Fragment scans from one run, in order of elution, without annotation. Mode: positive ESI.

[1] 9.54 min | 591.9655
{"peak_mz": [113.1286, 175.1361, 197.2272, 234.1798, 284.7314, 310.3109, 313.2664, 371.3457, 589.3934, 589.5546], "intensity": [51, 100, 90, 43, 44, 55, 56, 55, 94, 56]}

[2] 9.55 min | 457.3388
{"peak_mz": [170.0938, 423.3903, 441.3057, 454.4403, 455.3749, 457.3401], "intensity": [6, 8, 4, 6, 5, 100]}

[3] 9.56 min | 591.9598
{"peak_mz": [85.0995, 93.9895, 117.0893, 197.2276, 244.1595, 255.2232, 283.2624, 310.3143, 313.2779, 589.3954], "intensity": [50, 43, 36, 36, 32, 34, 33, 100, 53, 51]}

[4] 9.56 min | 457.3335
{"peak_mz": [188.0365, 245.1735, 364.8038, 369.3455, 436.4279, 440.4002, 454.3575, 454.3970, 455.2704, 455.3212], "intensity": [51, 36, 74, 41, 34, 89, 64, 43, 100, 69]}

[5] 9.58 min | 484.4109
{"peak_mz": [134.0927, 218.1181, 219.1262, 354.8459, 481.2632, 481.4025, 481.5181, 482.3576, 482.5198, 484.4154], "intensity": [6, 19, 10, 6, 8, 6, 100, 6, 20, 37]}

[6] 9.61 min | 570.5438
{"peak_mz": [197.2298, 233.1712, 266.2631, 266.2891, 282.2751, 311.2917, 552.5382, 553.5294, 568.4185, 570.5501], "intensity": [10, 13, 10, 14, 11, 12, 37, 12, 13, 100]}

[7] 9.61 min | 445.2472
{"peak_mz": [209.1898, 213.2221, 289.2750, 301.1315, 359.0347, 399.1761, 399.2405, 443.2528, 443.3015, 443.3333], "intensity": [22, 28, 21, 17, 17, 36, 26, 18, 100, 84]}

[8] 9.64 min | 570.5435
{"peak_mz": [115.0767, 157.1213, 266.2832, 270.1819, 284.2970, 534.5364, 552.5337, 553.5473, 568.3973, 570.5490], "intensity": [10, 8, 11, 7, 35, 8, 47, 17, 9, 100]}

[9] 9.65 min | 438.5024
{"peak_mz": [98.9833, 100.9880, 116.9960, 379.2122, 438.5000], "intensity": [100, 6, 8, 2, 16]}

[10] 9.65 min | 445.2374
{"peak_mz": [81.0681, 326.9716, 357.1849, 365.2058, 399.1376, 399.2405, 442.4568, 443.2554, 443.3295], "intensity": [20, 18, 18, 24, 29, 18, 16, 30, 100]}

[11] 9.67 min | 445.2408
{"peak_mz": [183.0489, 194.1396, 224.1215, 299.0486, 305.0930, 399.2301, 442.4592, 442.8511, 443.3343, 445.2395], "intensity": [9, 10, 7, 8, 8, 18, 9, 10, 49, 100]}

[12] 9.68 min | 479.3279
{"peak_mz": [98.9168, 98.9836, 228.2308, 256.2612, 267.1636, 311.1397, 435.3607, 436.3601, 443.3148, 479.3236], "intensity": [8, 100, 8, 12, 16, 10, 10, 16, 9, 61]}

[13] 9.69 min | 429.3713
{"peak_mz": [149.0950, 151.0753, 163.1098, 164.0863, 165.0895, 177.1307, 219.1401, 427.3034, 427.3978, 429.3769], "intensity": [8, 6, 10, 10, 62, 7, 12, 54, 7, 100]}

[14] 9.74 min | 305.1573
{"peak_mz": [80.9392, 91.0548, 107.0743, 113.0624, 140.0589, 228.1549, 285.2920, 305.1548], "intensity": [6, 7, 7, 11, 9, 5, 9, 100]}

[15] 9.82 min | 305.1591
{"peak_mz": [140.0633, 213.1676, 296.1735, 303.1020, 303.1320, 305.1565], "intensity": [8, 5, 6, 10, 6, 100]}

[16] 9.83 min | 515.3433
{"peak_mz": [137.1043, 169.0128, 176.9590, 209.1946, 238.1850, 273.1386, 470.2460, 473.3830, 512.3481, 515.3489], "intensity": [7, 5, 5, 6, 5, 5, 6, 6, 8, 100]}

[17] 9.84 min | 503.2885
{"peak_mz": [143.0841, 144.1434, 166.0839, 254.1911, 283.2641, 457.2731, 500.3439, 501.3305, 501.3724, 503.2834], "intensity": [6, 9, 8, 6, 5, 12, 5, 12, 9, 100]}

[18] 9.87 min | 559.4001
{"peak_mz": [87.0420, 95.0842, 167.0712, 203.1288, 206.1425, 422.3347, 457.2830, 516.3198, 517.4445, 557.3733], "intensity": [74, 48, 51, 52, 54, 56, 100, 61, 56, 85]}

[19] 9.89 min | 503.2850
{"peak_mz": [116.9923, 133.0188, 137.1300, 145.0950, 191.1266, 457.2626, 500.3728, 500.4045, 501.3186, 503.2819], "intensity": [8, 5, 6, 6, 6, 8, 8, 8, 6, 100]}

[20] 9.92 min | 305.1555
{"peak_mz": [81.0506, 99.0399, 113.0639, 185.1211, 223.1482, 303.1009, 303.1795, 305.1563], "intensity": [10, 8, 12, 10, 7, 7, 11, 100]}

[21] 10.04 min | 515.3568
{"peak_mz": [101.0962, 133.0839, 140.0644, 308.1595, 457.3431, 461.5123, 507.8341, 512.4324, 513.3274, 515.3575], "intensity": [8, 7, 6, 9, 6, 6, 6, 6, 11, 100]}

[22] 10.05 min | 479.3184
{"peak_mz": [87.0425, 89.0580, 337.8062, 375.2563, 457.1023, 476.2487, 476.4184, 477.2295, 477.2768, 477.4227], "intensity": [50, 52, 56, 52, 56, 56, 100, 55, 67, 58]}

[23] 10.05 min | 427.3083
{"peak_mz": [99.1104, 125.1335, 151.0765, 159.9833, 183.0865, 255.1538, 325.9455, 424.3964, 425.1467, 425.2453], "intensity": [80, 100, 72, 82, 55, 72, 85, 87, 75, 62]}

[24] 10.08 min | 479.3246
{"peak_mz": [98.9823, 124.9362, 133.0899, 211.0824, 300.8864, 392.3283, 433.9243, 459.2818, 459.3846, 479.3217], "intensity": [31, 14, 9, 6, 9, 6, 6, 6, 6, 100]}

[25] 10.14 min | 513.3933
{"peak_mz": [133.0925, 147.0396, 216.1634, 281.0706, 431.9773, 447.2958, 510.3994, 510.4431, 511.4360, 511.4678], "intensity": [90, 69, 79, 71, 76, 86, 100, 74, 79, 98]}

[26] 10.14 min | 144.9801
{"peak_mz": [116.9739, 117.9802, 121.9658, 131.9618, 144.9828], "intensity": [7, 4, 100, 16, 27]}

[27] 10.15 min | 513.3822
{"peak_mz": [82.9432, 133.0906, 157.1271, 191.0252, 256.2372, 283.1756, 510.3601, 510.4030, 511.3984, 513.3808], "intensity": [19, 41, 36, 29, 20, 34, 20, 72, 31, 100]}

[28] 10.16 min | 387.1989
{"peak_mz": [212.1692, 225.1092, 341.1519, 341.1911, 371.2194, 385.1804, 385.2550, 385.2884, 387.1982], "intensity": [10, 5, 7, 22, 5, 6, 29, 10, 100]}

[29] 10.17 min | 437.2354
{"peak_mz": [85.1009, 87.0420, 98.9830, 116.9930, 149.1003, 165.0611, 239.1447, 302.2098, 421.3479, 437.2361], "intensity": [5, 3, 100, 17, 3, 3, 3, 4, 3, 25]}

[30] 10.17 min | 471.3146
{"peak_mz": [136.0757, 148.1150, 188.0425, 211.0976, 314.8464, 381.4304, 401.1725, 425.2350, 429.9928, 468.3305], "intensity": [62, 55, 79, 100, 45, 55, 57, 71, 57, 55]}

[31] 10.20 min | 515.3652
{"peak_mz": [163.0026, 195.0982, 256.2757, 313.1709, 452.8925, 495.4552, 512.2738, 512.4387, 513.3301, 513.3837], "intensity": [28, 24, 30, 26, 33, 32, 26, 24, 40, 100]}

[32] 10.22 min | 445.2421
{"peak_mz": [238.1510, 399.1842, 399.2355, 419.9510, 425.3164, 428.3651, 443.0218, 443.2933, 443.3367, 445.2392], "intensity": [5, 4, 13, 4, 4, 4, 4, 16, 11, 100]}

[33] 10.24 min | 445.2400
{"peak_mz": [103.0736, 190.1702, 298.1697, 358.2123, 379.1653, 399.2290, 443.3061, 445.2433], "intensity": [4, 5, 3, 4, 5, 9, 13, 100]}

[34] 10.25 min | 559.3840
{"peak_mz": [87.0440, 101.0989, 166.1030, 203.1272, 245.1879, 392.9801, 515.3071, 556.4277, 557.3660, 559.3845], "intensity": [38, 12, 9, 24, 10, 10, 12, 12, 19, 100]}

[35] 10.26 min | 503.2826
{"peak_mz": [115.9609, 121.1002, 136.9399, 411.2670, 439.2383, 457.2793, 501.2251, 501.3034, 501.3397, 503.2869], "intensity": [6, 6, 7, 6, 7, 13, 7, 9, 16, 100]}

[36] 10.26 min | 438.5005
{"peak_mz": [87.0443, 98.9835, 227.1999, 228.1990, 284.2880, 294.3185, 377.2198, 436.9616, 438.5036], "intensity": [13, 43, 5, 9, 9, 6, 7, 6, 100]}

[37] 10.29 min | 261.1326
{"peak_mz": [175.0286, 228.8868, 233.8923, 261.1308], "intensity": [9, 5, 20, 100]}

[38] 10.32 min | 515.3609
{"peak_mz": [89.0577, 104.9917, 119.0047, 199.0011, 244.0368, 322.9895, 512.3740, 512.5040, 513.3798, 515.3625], "intensity": [8, 6, 6, 7, 8, 7, 12, 10, 9, 100]}

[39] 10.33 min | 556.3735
{"peak_mz": [87.0453, 88.0439, 89.0586, 157.1020, 203.1307, 315.3092, 515.3176, 553.3508, 554.4211, 554.5494], "intensity": [100, 21, 24, 22, 27, 24, 32, 41, 94, 49]}

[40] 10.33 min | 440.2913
{"peak_mz": [87.0440, 107.9638, 319.2169, 379.1483, 395.0960, 437.2392, 437.3981, 438.2407, 438.3349, 438.5032], "intensity": [9, 9, 8, 13, 8, 23, 7, 21, 10, 100]}

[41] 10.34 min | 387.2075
{"peak_mz": [80.9451, 219.0582, 221.1327, 267.1693, 271.9746, 339.3408, 341.1836, 385.1825, 385.2135, 385.2518], "intensity": [20, 18, 17, 18, 24, 16, 33, 50, 24, 100]}

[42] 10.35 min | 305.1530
{"peak_mz": [303.1382, 305.1569], "intensity": [11, 100]}

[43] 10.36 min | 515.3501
{"peak_mz": [279.0182, 381.7368, 385.8069, 451.2028, 455.3210, 469.2999, 470.3352, 483.3661, 513.4052, 513.8271], "intensity": [39, 36, 32, 36, 43, 33, 34, 32, 100, 38]}

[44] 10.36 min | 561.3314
{"peak_mz": [101.0596, 124.0847, 242.7699, 458.2718, 475.2478, 515.3139, 559.0502, 559.3824, 559.5206, 561.3240], "intensity": [7, 7, 8, 8, 9, 16, 8, 61, 26, 100]}

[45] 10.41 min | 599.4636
{"peak_mz": [81.0276, 111.1134, 117.0918, 138.1037, 211.2461, 231.1584, 291.2453, 415.2448, 433.1994, 461.2743], "intensity": [60, 100, 64, 62, 90, 76, 66, 72, 74, 64]}

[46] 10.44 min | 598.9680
{"peak_mz": [134.0861, 169.1923, 206.1456, 399.2240, 401.2710, 506.1844, 553.4308, 564.3861, 597.4036, 597.4470], "intensity": [62, 100, 68, 62, 68, 70, 68, 75, 71, 66]}

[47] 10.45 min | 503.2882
{"peak_mz": [175.1372, 333.1613, 353.2238, 412.2828, 437.2477, 457.2715, 500.4590, 501.2991, 501.3419, 503.2818], "intensity": [6, 7, 6, 7, 7, 14, 6, 13, 7, 100]}

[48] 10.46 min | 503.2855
{"peak_mz": [213.0155, 255.1367, 399.2271, 441.2259, 442.9330, 457.2725, 486.5096, 500.2617, 501.3430, 503.2834], "intensity": [5, 5, 5, 6, 5, 10, 6, 6, 11, 100]}

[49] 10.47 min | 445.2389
{"peak_mz": [140.0435, 301.1587, 328.0401, 342.2123, 390.2071, 399.2259, 437.2294, 443.2906, 443.3359, 445.2425], "intensity": [5, 4, 5, 6, 5, 10, 3, 8, 14, 100]}

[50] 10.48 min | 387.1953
{"peak_mz": [137.0588, 155.1037, 281.2491, 287.1427, 317.2036, 318.9887, 344.8542, 371.2231, 385.2545, 385.2903], "intensity": [20, 22, 18, 19, 21, 14, 16, 31, 100, 25]}

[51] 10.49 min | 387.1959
{"peak_mz": [208.1039, 240.9855, 311.2182, 315.1398, 341.1885, 359.1801, 371.2176, 385.2590, 385.2979, 387.1954], "intensity": [4, 4, 5, 7, 23, 4, 6, 18, 12, 100]}

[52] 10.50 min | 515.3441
{"peak_mz": [133.0840, 161.0841, 165.0942, 188.0335, 245.7921, 346.2383, 428.2730, 430.9279, 498.4107, 513.3997], "intensity": [71, 57, 100, 69, 62, 91, 81, 88, 69, 57]}

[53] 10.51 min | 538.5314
{"peak_mz": [135.1175, 281.2958, 282.2804, 283.2828, 299.3060, 300.3040, 310.3111, 448.2169, 489.8124, 538.5381], "intensity": [2, 25, 100, 13, 20, 4, 3, 2, 5, 13]}

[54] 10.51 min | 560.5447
{"peak_mz": [81.0699, 173.1481, 227.0360, 239.0755, 257.2718, 403.2310, 434.0275, 457.2744, 458.2812, 557.4106], "intensity": [74, 67, 82, 56, 74, 100, 64, 77, 74, 72]}

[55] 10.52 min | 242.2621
{"peak_mz": [85.0986, 113.1312, 228.8905, 240.2281], "intensity": [86, 100, 69, 90]}

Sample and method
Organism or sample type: Homo sapiens
Instrument: maXis impact HD
Material: stool (fecal swab)
Method: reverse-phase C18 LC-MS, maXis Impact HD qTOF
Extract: 90% ethanol-water
Dataset: American Gut Phase 1 - Metabolomics
Keywords: human, stool, fecal, metabolome
